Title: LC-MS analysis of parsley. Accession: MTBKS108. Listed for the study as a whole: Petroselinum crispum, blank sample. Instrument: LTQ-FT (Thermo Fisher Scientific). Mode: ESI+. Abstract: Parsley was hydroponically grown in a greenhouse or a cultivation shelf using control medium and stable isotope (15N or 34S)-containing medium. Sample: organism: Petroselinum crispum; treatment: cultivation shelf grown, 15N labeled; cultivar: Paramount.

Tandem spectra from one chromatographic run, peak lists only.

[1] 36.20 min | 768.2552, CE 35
DOMINANT [20-100%] at m/z 410.9680; 410.2392; 393.0643; 231.0370.
INTERMEDIATE [5-20%] at m/z 751.4725; 725.3911; 715.1240; 685.8090; 643.8237; 588.2112; 572.1691; 571.2441; 554.0837; 553.0355; 412.0446; 409.0494; 392.2399; 390.9977; 375.2909; 374.6617; 357.0395; 349.3840; 248.9311.
MINOR [0-5%] at m/z 733.3334; 515.2986; 376.2711; 341.1490; 231.8066.

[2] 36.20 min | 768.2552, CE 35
DOMINANT [20-100%] at m/z 749.5024; 410.9888; 393.0064; 375.1035; 373.2632; 230.9637.
INTERMEDIATE [5-20%] at m/z 756.7077; 751.7624; 733.7856; 732.8632; 722.9472; 671.4431; 596.7092; 571.0235; 544.5676; 440.4907; 409.4384; 392.2307; 391.1191; 356.9914; 339.0623; 270.8376; 269.1308; 223.0890.
MINOR [0-5%] at m/z 680.4387; 633.0656; 473.0682; 273.1110.

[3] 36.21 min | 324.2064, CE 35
DOMINANT [20-100%] at m/z 268.1361.
MINOR [0-5%] at m/z 212.1117.

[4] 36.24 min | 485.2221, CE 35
DOMINANT [20-100%] at m/z 468.3526; 467.3489; 449.3131; 356.2894; 355.1746; 340.1088; 338.8528; 321.9128; 320.9132; 308.8034; 305.0870; 163.0186.
INTERMEDIATE [5-20%] at m/z 465.1400; 450.7204; 450.0383; 443.2965; 442.6750; 441.3506; 432.1103; 422.2920; 415.3912; 412.2312; 395.8192; 353.1943; 309.7920; 306.1553; 288.9876; 147.0706.

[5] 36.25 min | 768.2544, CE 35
DOMINANT [20-100%] at m/z 410.8795; 392.8202; 374.8759; 357.0702; 231.1239.
INTERMEDIATE [5-20%] at m/z 751.3539; 750.6339; 687.8047; 675.4938; 571.8206; 570.7650; 554.1815; 553.1740; 532.3538; 412.0861; 409.3748; 408.7405; 394.9839; 393.8950; 391.2269; 339.1913; 323.1142; 305.3136; 287.2252; 253.1071.
MINOR [0-5%] at m/z 639.3393; 619.4297; 517.3498.

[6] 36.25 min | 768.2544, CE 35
DOMINANT [20-100%] at m/z 410.8984; 393.0262; 375.1316; 230.9289.
INTERMEDIATE [5-20%] at m/z 756.8129; 750.8898; 713.5510; 712.3678; 588.6959; 570.7185; 539.0012; 519.3140; 390.8939; 373.2198; 305.1714; 270.8398; 248.8307.
MINOR [0-5%] at m/z 721.2314; 720.6068; 603.4662; 602.7993; 573.1927; 569.1584; 535.1268; 419.2809; 409.1694; 357.1725; 264.7341.

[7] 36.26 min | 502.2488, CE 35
DOMINANT [20-100%] at m/z 485.2718; 467.2760.
MINOR [0-5%] at m/z 449.3086; 341.2753.

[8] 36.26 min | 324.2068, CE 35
DOMINANT [20-100%] at m/z 268.1783.
MINOR [0-5%] at m/z 212.1302.

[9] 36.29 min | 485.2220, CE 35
DOMINANT [20-100%] at m/z 468.3291; 467.2929; 450.3792; 449.3636; 439.3898; 356.2180; 355.2512; 339.9429; 338.8344; 321.9339; 320.8839; 305.0945.
INTERMEDIATE [5-20%] at m/z 477.2512; 456.1257; 441.2589; 421.0678; 410.3615; 359.2306; 335.2740; 323.1378; 319.7525; 312.8359; 309.8430; 308.8421; 306.2026; 265.1057; 162.8570; 147.1263.

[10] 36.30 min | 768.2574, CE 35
DOMINANT [20-100%] at m/z 410.9766; 392.8669; 374.7869; 231.0593.
INTERMEDIATE [5-20%] at m/z 754.0374; 751.7560; 739.0950; 733.0620; 730.7300; 697.0282; 601.7043; 588.8337; 572.4130; 570.5923; 553.0417; 535.2859; 411.8680; 410.1009; 409.0184; 399.2489; 394.1321; 391.0667; 375.9409; 373.2338; 357.0247; 322.9507; 305.1163; 248.9798.

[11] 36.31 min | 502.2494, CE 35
DOMINANT [20-100%] at m/z 485.2580; 467.2638.
MINOR [0-5%] at m/z 449.2044; 421.2491; 341.2469.

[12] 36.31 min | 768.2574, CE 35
DOMINANT [20-100%] at m/z 571.1897; 410.8764; 393.0923; 392.4213; 391.1450; 323.0343; 231.0563.
INTERMEDIATE [5-20%] at m/z 750.4144; 749.4053; 740.9462; 732.3858; 707.4592; 684.1066; 638.3735; 605.6008; 570.3290; 566.5297; 561.2850; 553.2741; 535.1461; 415.0262; 375.0809; 373.0339; 338.9916; 305.0656; 271.0654; 259.3183; 248.9787.

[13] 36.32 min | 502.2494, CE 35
DOMINANT [20-100%] at m/z 484.1620; 466.2621.
INTERMEDIATE [5-20%] at m/z 485.0876; 458.3693; 415.4948; 352.3854.
MINOR [0-5%] at m/z 465.1914; 456.2094; 448.2092; 429.2600; 414.1851; 413.3321; 410.3585; 399.9944; 399.1164; 385.2127; 384.3705; 383.4707; 380.8503; 349.2344; 347.9796; 338.1389; 326.0297; 313.3736; 311.3049; 304.2194; 230.9100; 206.1120.

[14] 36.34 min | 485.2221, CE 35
DOMINANT [20-100%] at m/z 468.2471; 467.3128; 449.1684; 356.2081; 355.2305; 339.9998; 339.0583; 321.9189; 320.8161.
INTERMEDIATE [5-20%] at m/z 473.9793; 452.8549; 450.2170; 441.2968; 432.4112; 412.3698; 337.3224; 334.9442; 323.0659; 309.1410; 305.3054; 288.1120; 147.1385.
MINOR [0-5%] at m/z 442.2529; 438.9122; 319.2842; 317.8708; 310.0481; 193.0981.

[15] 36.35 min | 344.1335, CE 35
DOMINANT [20-100%] at m/z 164.9682; 147.0668.
INTERMEDIATE [5-20%] at m/z 309.0018; 181.9771; 180.1018.
MINOR [0-5%] at m/z 326.3414; 325.2987; 308.3755; 118.9932.

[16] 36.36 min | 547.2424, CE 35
DOMINANT [20-100%] at m/z 459.1810; 441.3547.
MINOR [0-5%] at m/z 538.3179; 529.3808; 460.2257; 442.3967; 251.1557.

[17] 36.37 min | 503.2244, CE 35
DOMINANT [20-100%] at m/z 485.2536; 467.2838.
MINOR [0-5%] at m/z 449.1866.

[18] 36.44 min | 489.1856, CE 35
DOMINANT [20-100%] at m/z 476.2737; 471.4245; 327.2666.
INTERMEDIATE [5-20%] at m/z 479.9543; 479.2752; 470.4213; 466.2351; 453.3254; 445.2404; 444.3982; 442.8742; 413.2053; 401.1050; 367.2588; 358.4269; 336.2686; 309.1949; 281.2701.
MINOR [0-5%] at m/z 477.3263; 398.9887; 395.2676; 370.2256; 357.1505; 344.4056; 341.0836; 326.2542; 311.1791; 170.9648.

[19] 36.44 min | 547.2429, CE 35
DOMINANT [20-100%] at m/z 459.2654; 458.6501; 441.3813.
MINOR [0-5%] at m/z 538.2391; 529.3026; 460.2040; 442.4465; 440.5035; 413.2910; 251.2074.

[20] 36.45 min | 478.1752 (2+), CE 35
DOMINANT [20-100%] at m/z 469.1626; 460.3970; 455.1492.
INTERMEDIATE [5-20%] at m/z 469.8393; 459.6606; 455.9177; 446.1563; 420.3238; 371.2145; 183.0560.
MINOR [0-5%] at m/z 773.3972; 772.5645; 741.2504; 723.1866; 559.2714; 451.1797; 446.8028; 439.0831; 413.2615; 411.3149; 387.2765; 348.2520; 347.3975; 287.2579; 263.0901; 215.0898; 197.0928; 165.0847.

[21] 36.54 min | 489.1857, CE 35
DOMINANT [20-100%] at m/z 471.3725; 470.4436; 443.1973; 327.2612.
INTERMEDIATE [5-20%] at m/z 480.4103; 479.8085; 453.2136; 445.1048; 429.1136; 413.4156; 408.2795; 381.3353; 375.3924; 365.3660; 361.7867; 359.2540; 341.3264; 311.1926; 307.3057; 301.1961; 281.1513; 241.2901.
MINOR [0-5%] at m/z 472.3226; 463.3501; 390.7144; 325.1895; 323.0686; 229.0712.

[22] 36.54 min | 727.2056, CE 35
DOMINANT [20-100%] at m/z 565.1745; 433.2447; 271.2038.
INTERMEDIATE [5-20%] at m/z 708.7446; 595.3769; 415.3574; 403.2299.
MINOR [0-5%] at m/z 709.4196; 695.0550; 681.3423; 636.6993; 630.3378; 608.3989; 602.3389; 597.5958; 594.6174; 587.3246; 579.2338; 577.1890; 556.5460; 530.9222; 529.2806; 475.1857; 399.1483; 367.3260; 330.2381; 313.2190; 283.1360.

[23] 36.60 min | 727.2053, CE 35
DOMINANT [20-100%] at m/z 565.2368; 433.2040; 271.1037.
INTERMEDIATE [5-20%] at m/z 709.2556; 577.3810.
MINOR [0-5%] at m/z 708.3922; 695.7272; 691.4402; 683.6115; 676.7900; 661.0123; 650.1854; 637.4891; 625.4495; 595.0231; 589.2606; 579.2810; 567.6000; 495.3979; 475.2722; 461.3494; 445.3970; 415.1759; 403.1713; 367.1263; 337.2138; 331.3429; 313.1121.

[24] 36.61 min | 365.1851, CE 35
DOMINANT [20-100%] at m/z 305.2152; 235.1347.
MINOR [0-5%] at m/z 347.3271; 304.1990; 215.2198; 189.1103; 177.1166.

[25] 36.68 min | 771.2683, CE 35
DOMINANT [20-100%] at m/z 429.0101; 410.9547; 410.2986; 393.0346; 374.9651; 231.0285.
INTERMEDIATE [5-20%] at m/z 590.9261; 590.2518; 573.0729; 411.8941; 392.4251; 342.6929; 263.1946; 248.9660.
MINOR [0-5%] at m/z 752.5809; 717.8989; 705.4905; 591.8908; 393.8813; 357.2335; 349.3869; 339.1777; 307.2325; 291.2490; 289.2987; 271.2501; 253.2072; 223.0833.

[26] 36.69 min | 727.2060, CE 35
DOMINANT [20-100%] at m/z 565.1996; 433.2459; 271.1630.
INTERMEDIATE [5-20%] at m/z 709.2523; 595.2299.
MINOR [0-5%] at m/z 690.6608; 683.4719; 667.2524; 659.3291; 599.4739; 597.3859; 594.6114; 578.4142; 577.3431; 559.9047; 529.0291; 511.3771; 494.3179; 461.3441; 457.4980; 415.2344; 403.3367; 397.4009; 367.1592; 355.3265; 337.3297; 313.0829; 295.0534.

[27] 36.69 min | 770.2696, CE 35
DOMINANT [20-100%] at m/z 428.9536; 411.0291; 410.4248; 393.1788; 375.1664; 231.0030.
INTERMEDIATE [5-20%] at m/z 591.0580; 590.2962; 392.4813; 357.1358; 342.7808; 289.2636; 248.8906.
MINOR [0-5%] at m/z 752.5404; 751.2606; 639.3351; 607.2957; 593.4044; 573.2166; 519.3159; 471.4127; 349.0749; 307.0691; 270.9954; 265.3029; 252.9621; 247.2158; 242.9216.

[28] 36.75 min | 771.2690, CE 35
DOMINANT [20-100%] at m/z 590.6809; 428.9048; 410.9737; 392.9373; 375.2197.
INTERMEDIATE [5-20%] at m/z 591.5863; 411.8839; 410.2154; 357.0488; 342.8448; 289.1801; 230.9865.
MINOR [0-5%] at m/z 753.4991; 732.1506; 709.5519; 572.6841; 429.8936; 393.9005; 376.1464; 339.1617; 331.3418; 307.2043; 271.2029; 265.1865; 253.1394; 249.0955; 229.0648; 223.0940.

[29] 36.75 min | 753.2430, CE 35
DOMINANT [20-100%] at m/z 744.2170; 743.6021; 735.2089; 734.2270; 631.8206; 623.2401; 622.4540; 621.1649; 616.5695; 591.3522; 577.3427; 546.2634; 361.0690.
INTERMEDIATE [5-20%] at m/z 725.5146; 724.3677; 717.4543; 695.5599; 677.3010; 619.1068; 605.3333; 547.2271; 541.4214; 529.1127; 523.2651; 519.3824; 518.4329; 463.1330; 253.2158.

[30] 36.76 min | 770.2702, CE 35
DOMINANT [20-100%] at m/z 410.9000; 393.0887; 375.1772.
INTERMEDIATE [5-20%] at m/z 591.0363; 590.3719; 572.5695; 428.8599; 410.1522; 392.4289; 357.1233; 249.0381; 230.9507.
MINOR [0-5%] at m/z 752.9765; 751.6937; 734.0216; 733.0654; 703.5228; 342.6998; 338.8813; 307.1298; 301.2670; 289.2936; 271.1402; 265.1360; 263.1118; 253.1449; 228.7523; 223.0597.

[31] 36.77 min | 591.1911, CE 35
DOMINANT [20-100%] at m/z 573.2913; 429.2767.
INTERMEDIATE [5-20%] at m/z 581.7787; 572.4446; 563.9848; 555.2481; 528.8104; 461.2892; 457.2709; 443.2926; 442.1724; 425.4208; 424.3871; 415.2524.
MINOR [0-5%] at m/z 577.6631; 564.6479; 558.9233; 534.5616; 516.7867; 411.3735; 379.2285; 363.3466; 281.3370; 249.0985; 247.2438; 245.1983; 227.2053; 183.1115.

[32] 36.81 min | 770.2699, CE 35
DOMINANT [20-100%] at m/z 590.8221; 410.9109; 393.0670; 375.1445.
INTERMEDIATE [5-20%] at m/z 752.4225; 428.7375; 411.9259; 410.2144; 392.2654; 357.2904; 342.7835; 252.9899; 248.9659; 230.9806.
MINOR [0-5%] at m/z 753.3541; 746.8857; 737.2188; 668.1346; 591.8959; 573.1395; 429.3745; 394.1469; 381.3913; 307.3311; 288.9312; 263.1870; 248.3009; 230.2591.

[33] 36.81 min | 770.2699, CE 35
DOMINANT [20-100%] at m/z 429.0211; 411.1066; 410.4656; 393.0015; 375.1243; 231.0599.
INTERMEDIATE [5-20%] at m/z 725.9649; 693.4289; 590.9495; 590.2246; 357.1579; 338.9647; 271.0938; 249.0480.
MINOR [0-5%] at m/z 760.5868; 754.8467; 752.9130; 751.4554; 738.4798; 736.1033; 726.5984; 647.2911; 572.8326; 351.4279; 307.1167; 297.0854; 246.9247; 223.1504.

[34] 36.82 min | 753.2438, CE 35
DOMINANT [20-100%] at m/z 735.5344; 734.8605; 730.3113; 726.7831; 721.5402; 719.5449; 716.9896; 623.3120; 622.2652; 621.3880; 605.2153; 591.3195; 518.0594; 374.8802.
INTERMEDIATE [5-20%] at m/z 709.3887; 691.5633; 675.5974; 637.9827; 630.9202; 615.6131; 597.2192; 577.0627; 547.1221; 546.4476; 505.6503; 504.9431; 423.4741; 308.8010.

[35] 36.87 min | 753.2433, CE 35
DOMINANT [20-100%] at m/z 735.2612; 623.5010; 622.5241; 547.3759; 546.0629; 423.3101; 245.2773.
INTERMEDIATE [5-20%] at m/z 730.5095; 716.4146; 707.1765; 693.7774; 677.5649; 673.2341; 667.0247; 651.3066; 621.1312; 619.5910; 605.3350; 604.3005; 589.2792; 556.0638; 553.6476; 545.1192; 535.6588; 519.2818; 450.4183; 375.0654; 303.3493.

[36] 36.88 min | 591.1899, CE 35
DOMINANT [20-100%] at m/z 573.2903; 572.4199; 555.3401; 443.2527; 425.3291.
INTERMEDIATE [5-20%] at m/z 545.7095; 503.1956; 461.1420; 444.4869; 429.1254; 311.2371; 277.1082; 245.1013.
MINOR [0-5%] at m/z 554.1343; 547.2783; 544.9888; 536.7311; 515.2348; 506.8168; 479.2567; 475.3949; 467.3493; 451.4575; 419.1837; 407.2895; 357.2678; 307.3115; 293.0751.

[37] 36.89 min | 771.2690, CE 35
DOMINANT [20-100%] at m/z 412.0084; 410.8708; 393.9683; 393.0879.
INTERMEDIATE [5-20%] at m/z 610.4429; 609.6238; 592.7253; 591.7484; 590.8770; 573.7285; 541.3969; 428.9532; 425.6938; 392.4582; 376.3653; 374.8065; 357.1862; 349.2911; 343.4183; 307.8113; 265.2211; 250.9820; 231.0057.
MINOR [0-5%] at m/z 717.3459; 508.2111; 395.0017; 358.1799; 315.0776.

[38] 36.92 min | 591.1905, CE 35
DOMINANT [20-100%] at m/z 573.3723; 572.4074; 555.3184; 443.2787.
INTERMEDIATE [5-20%] at m/z 579.4210; 570.6838; 547.3694; 526.7820; 509.7990; 482.8712; 461.1712; 440.3226; 425.2888; 420.5013; 410.7595; 393.1685; 331.0845; 321.3671.
MINOR [0-5%] at m/z 538.9949; 529.1180; 503.4205; 489.4525; 427.3191; 385.1566; 345.1921; 263.3084; 245.1792; 204.2147.

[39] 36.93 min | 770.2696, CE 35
DOMINANT [20-100%] at m/z 412.0358; 410.8408; 393.0116; 375.1000.
INTERMEDIATE [5-20%] at m/z 761.0816; 754.5107; 753.2296; 749.1738; 723.3987; 686.6664; 642.0720; 609.2574; 592.8686; 591.9240; 590.8513; 572.0269; 529.4849; 509.2917; 429.9289; 413.1955; 394.0474; 376.3334; 358.2259; 357.3043; 248.9825; 231.0771.
MINOR [0-5%] at m/z 721.9108; 359.2392.

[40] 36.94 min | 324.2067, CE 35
DOMINANT [20-100%] at m/z 268.1752.
MINOR [0-5%] at m/z 212.0547.

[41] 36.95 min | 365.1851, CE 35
DOMINANT [20-100%] at m/z 305.2304; 235.1374.
INTERMEDIATE [5-20%] at m/z 306.2093; 236.1475; 189.1149.
MINOR [0-5%] at m/z 215.1984; 177.0392.

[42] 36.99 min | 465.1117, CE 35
DOMINANT [20-100%] at m/z 333.1215.
INTERMEDIATE [5-20%] at m/z 332.0876.
MINOR [0-5%] at m/z 447.2358; 446.2098; 429.0405; 339.0186; 321.0677; 320.3855; 319.1150; 317.1668; 213.0833.

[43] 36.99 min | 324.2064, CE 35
DOMINANT [20-100%] at m/z 268.2022.
MINOR [0-5%] at m/z 315.1635; 212.1039.

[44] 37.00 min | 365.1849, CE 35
DOMINANT [20-100%] at m/z 305.2036; 235.1476.
INTERMEDIATE [5-20%] at m/z 306.2101; 236.2384.
MINOR [0-5%] at m/z 215.1837; 189.1001; 177.0754.

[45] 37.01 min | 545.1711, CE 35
DOMINANT [20-100%] at m/z 527.1293; 509.3338.
INTERMEDIATE [5-20%] at m/z 397.1696; 379.1589.
MINOR [0-5%] at m/z 536.0960; 499.2831; 491.1623; 483.2809; 481.2872; 471.3117; 433.2783; 423.4036; 414.8885; 413.1025; 387.1748; 383.0660; 369.1727; 368.1665; 367.4098; 361.3815; 336.0785; 335.1905; 329.3572; 301.2204; 293.1887; 275.2820; 249.1323; 247.1309.

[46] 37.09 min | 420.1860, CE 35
DOMINANT [20-100%] at m/z 294.8772; 258.8426; 223.1196.
INTERMEDIATE [5-20%] at m/z 401.2182; 288.1748; 270.9728; 270.2979; 258.0588; 253.0130; 240.9181; 235.1082; 133.0279.
MINOR [0-5%] at m/z 410.6910; 377.2688; 375.3422; 373.1714; 357.3356; 339.3586; 287.2924; 280.1797; 277.0133; 204.9785; 189.0367; 174.9898; 169.1520; 161.0247; 150.0645; 127.0353.

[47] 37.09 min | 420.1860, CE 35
DOMINANT [20-100%] at m/z 403.0169; 294.9089; 258.8678; 240.8846; 223.0782.
INTERMEDIATE [5-20%] at m/z 402.1478; 296.1166; 289.2305; 270.8988; 258.0777; 252.9289.
MINOR [0-5%] at m/z 385.1560; 377.2423; 375.1575; 288.1448; 277.2133; 276.3226; 272.0341; 270.2068; 259.9908; 241.7341; 239.9672; 234.9786; 223.9099; 205.0358; 174.9834; 151.1613; 133.0388.

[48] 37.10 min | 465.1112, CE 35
DOMINANT [20-100%] at m/z 333.0452.
MINOR [0-5%] at m/z 447.3489; 429.2591; 345.1627; 319.1798; 213.0573.

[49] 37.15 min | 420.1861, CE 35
DOMINANT [20-100%] at m/z 402.8137; 294.9184; 270.9785; 258.8713; 223.0512.
INTERMEDIATE [5-20%] at m/z 402.0936; 401.1798; 288.1163; 257.9380; 252.8262; 240.9920; 132.9944.
MINOR [0-5%] at m/z 411.3468; 410.6560; 383.4156; 375.1087; 367.1030; 357.3124; 356.3208; 276.7912; 260.9812; 229.0048; 217.0155; 205.0925; 193.0613; 150.0765; 145.0703; 127.0030.

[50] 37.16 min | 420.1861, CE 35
DOMINANT [20-100%] at m/z 402.9767; 294.9763; 270.8262; 258.8546; 240.9467; 222.9861.
INTERMEDIATE [5-20%] at m/z 402.3315; 296.0699; 294.2666; 289.1529; 259.9023; 258.1991; 252.9042; 240.0066.
MINOR [0-5%] at m/z 401.6956; 385.2210; 377.0650; 375.2974; 288.0920; 277.0504; 257.1653; 235.0815; 224.0652; 205.1159; 175.0957; 151.0222; 150.0441; 133.0378.

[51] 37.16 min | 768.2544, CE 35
DOMINANT [20-100%] at m/z 410.8943; 408.9577; 392.8576; 391.1710; 375.0867; 231.0506.
INTERMEDIATE [5-20%] at m/z 751.4253; 750.3538; 716.0274; 588.8415; 588.1465; 572.2811; 426.9177; 425.9500; 411.8857; 410.1168; 393.9562; 374.3783; 357.0332; 339.1152; 253.1826; 248.8907.
MINOR [0-5%] at m/z 756.4571; 752.9778; 639.3942; 373.1748; 340.9122; 275.0622.
